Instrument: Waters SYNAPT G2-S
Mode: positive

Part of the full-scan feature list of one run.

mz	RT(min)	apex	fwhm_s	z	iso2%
549.264	6.46	6.4e3	29	-	-
277.141	6.46	5.5e3	36	-	-
349.198	6.46	5.3e3	24	-	-
413.176	6.46	5.2e3	37	1	-
237.147	6.46	3.3e3	41	-	-
414.298	6.46	3.3e3	17	-	-
453.171	6.46	3.1e3	20	-	-
481.201	6.46	3.1e3	32	-	-
389.120	6.46	2.9e3	29	-	-
303.235	6.54	7.9e4	13	-	-
231.140	6.54	2.0e4	22	-	-
529.259	6.54	1.5e4	17	-	-
161.132	6.54	1.1e4	17	-	-
153.128	6.54	1.0e4	17	-	-
177.091	6.54	8.0e3	22	-	-
135.117	6.54	7.0e3	17	-	-
351.179	6.54	5.7e3	17	-	-
275.163	6.54	5.7e3	13	-	-
379.173	6.54	4.1e3	17	-	-
265.140	6.54	3.8e3	25	-	-
277.216	6.54	3.5e3	17	-	-
293.173	6.54	3.2e3	22	-	-
567.202	6.60	1.5e5	17	1	5
562.247	6.60	1.5e4	20	-	-
583.174	6.60	1.1e4	20	-	-
448.303	6.60	1.1e4	24	-	-
163.075	6.60	1.1e4	13	-	-
205.122	6.60	9.7e3	17	-	-
465.171	6.60	6.5e3	25	-	-
353.157	6.60	4.7e3	13	-	-
589.184	6.60	3.8e3	20	-	-
289.140	6.60	3.2e3	32	-	-
314.232	6.68	3.3e5	15	1	2
356.242	6.68	3.8e4	15	1	-
459.218	6.68	1.6e4	20	-	-
295.151	6.68	1.4e4	20	-	-
255.159	6.68	1.1e4	12	-	-
344.242	6.68	5.9e3	12	-	-
149.096	6.68	5.5e3	15	-	-
355.262	6.68	5.0e3	20	1	-
279.158	6.68	4.8e3	15	-	-
204.086	6.68	4.7e3	20	-	-
360.216	6.68	3.0e3	24	-	-
451.193	6.74	6.7e3	20	1	-
213.146	6.74	5.6e3	24	-	-
439.192	6.74	5.3e3	32	1	-
316.248	6.80	3.3e4	12	1	-
291.158	6.80	2.7e4	32	-	-
358.258	6.80	1.2e4	20	-	-
219.174	6.80	1.1e4	15	-	-
412.284	6.80	8.5e3	15	1	-
165.091	6.80	7.4e3	29	-	-
391.135	6.80	4.4e3	20	-	-
326.232	6.80	4.3e3	17	-	-
300.159	6.80	4.0e3	29	1	-
431.166	6.80	3.8e3	15	-	-
319.189	6.80	3.7e3	20	-	-
435.197	6.80	3.3e3	29	1	-
403.135	6.88	1.3e5	13	-	-
159.117	6.88	1.9e4	17	-	-
257.156	6.88	1.4e4	25	-	-
179.143	6.88	1.0e4	29	-	-
441.208	6.88	9.1e3	17	1	-
137.132	6.88	8.8e3	25	-	-
328.247	6.88	8.1e3	20	-	-
317.173	6.88	5.0e3	29	-	-
205.122	6.88	3.7e3	20	-	-
414.299	6.94	6.8e4	13	1	-
261.109	6.94	2.4e4	17	1	-
468.154	6.94	1.5e4	12	-	-
251.127	6.94	8.3e3	12	-	-
340.247	6.94	7.2e3	22	-	-
485.232	6.94	6.1e3	20	-	-
339.267	6.94	3.0e3	29	-	-
255.210	7.02	1.4e4	20	-	-
437.213	7.02	1.2e4	17	-	-
413.177	7.02	7.1e3	12	-	-
273.220	7.02	4.5e3	37	-	-
405.150	7.16	4.5e5	15	1	3
365.158	7.16	1.8e5	12	1	3
161.132	7.16	1.5e5	12	1	-
787.310	7.16	1.0e5	15	1	-
555.307	7.16	5.0e4	20	-	-
211.061	7.16	2.1e4	15	2	-
593.222	7.16	2.0e4	15	-	-
421.122	7.16	1.6e4	15	1	-
402.141	7.16	1.5e4	15	2	-
229.120	7.16	1.3e4	15	-	-
809.291	7.16	1.1e4	15	1	-
427.132	7.16	1.1e4	25	1	-
301.142	7.16	6.5e3	24	-	-
803.277	7.16	6.2e3	15	-	-
361.094	7.16	5.9e3	17	-	-
207.137	7.16	4.7e3	15	-	-
347.148	7.16	4.3e3	12	-	-
387.140	7.16	4.2e3	20	-	-
273.147	7.16	3.4e3	12	-	-
201.127	7.16	3.2e3	20	-	-
386.288	7.16	3.1e3	29	-	-
339.177	7.22	6.6e3	25	-	-
342.263	7.22	6.0e3	17	1	-
513.264	7.28	7.4e3	15	-	-
357.277	7.28	4.8e3	15	-	-
240.232	7.36	2.3e4	16	-	-
288.289	7.42	2.7e4	16	-	-
416.314	7.42	1.4e4	20	-	-
245.078	7.49	6.3e3	16	-	-
449.249	7.55	3.9e3	20	-	-
350.253	7.69	3.3e3	25	1	-
316.320	7.82	2.2e4	16	-	-
272.294	7.82	2.9e3	20	-	-
268.263	7.88	1.7e4	20	-	-
161.132	7.96	3.9e3	16	-	-
139.988	8.10	3.6e3	146	-	-
359.239	8.15	1.1e4	16	1	-
332.330	8.21	1.4e4	15	-	-
241.177	8.21	8.6e3	12	-	-
315.194	8.29	3.9e3	36	-	-
200.201	8.29	3.3e3	23	-	-
235.168	8.43	4.6e3	21	-	-
365.134	8.56	1.1e5	12	1	-
269.208	8.62	3.7e3	16	-	-
335.218	8.62	3.7e3	12	1	-
335.124	8.68	1.6e5	12	-	-
351.098	8.68	3.9e4	12	-	-
317.208	8.68	4.0e3	15	-	-
421.231	8.68	3.2e3	12	-	-
301.140	8.76	1.1e5	13	-	-
149.023	8.76	3.4e3	12	-	-
228.232	8.95	4.6e3	16	-	-
331.223	9.03	1.3e4	15	-	-
375.249	9.03	9.9e3	12	-	-
313.213	9.03	7.4e3	15	-	-
309.203	9.15	6.9e3	20	-	-
350.265	9.15	2.9e3	12	-	-
297.239	9.23	2.7e4	13	1	-
341.265	9.23	1.1e4	20	1	-
473.342	9.28	9.6e3	16	-	-
429.317	9.28	5.6e3	20	1	-
385.290	9.28	3.2e3	21	1	-
443.333	9.42	3.5e3	36	1	-
311.255	9.50	5.0e4	25	1	2
184.889	9.50	3.9e3	104	-	-
144.102	9.50	3.0e3	87	1	-
355.280	9.56	2.0e4	20	1	-
337.234	9.56	1.5e4	12	-	-
170.096	9.56	6.3e3	250	-	-
270.278	9.62	8.6e3	15	-	-
399.306	9.62	6.4e3	31	-	-
325.270	9.75	1.7e4	12	1	-
217.104	9.83	7.0e3	258	-	-
369.296	9.83	4.1e3	24	-	-
229.141	9.89	5.4e3	258	-	-
501.374	9.89	3.4e3	16	-	-
215.125	9.97	3.7e3	258	-	-
173.078	10.02	1.3e4	255	-	-
550.625	10.02	5.0e3	12	1	-
311.125	10.02	4.6e3	20	-	-
413.265	10.62	1.2e4	13	1	-
393.296	10.68	1.2e4	20	-	-
441.296	11.14	3.9e3	24	1	-
124.087	12.46	9.8e3	245	-	-
610.181	12.60	6.6e3	16	1	48
685.432	13.25	6.9e3	12	1	-
216.922	13.25	4.9e3	20	-	-
230.140	13.25	4.6e3	16	-	-
122.097	13.25	3.9e3	71	-	-
103.956	13.25	3.3e3	23	-	-
194.118	13.31	5.9e3	15	-	-
142.977	13.45	3.7e3	20	-	-
113.964	13.66	1.7e4	32	1	-
141.959	13.72	4.3e3	47	-	-
137.988	13.78	1.2e4	36	1	-
190.933	13.85	5.0e3	55	-	-
126.972	13.85	3.3e3	47	1	6
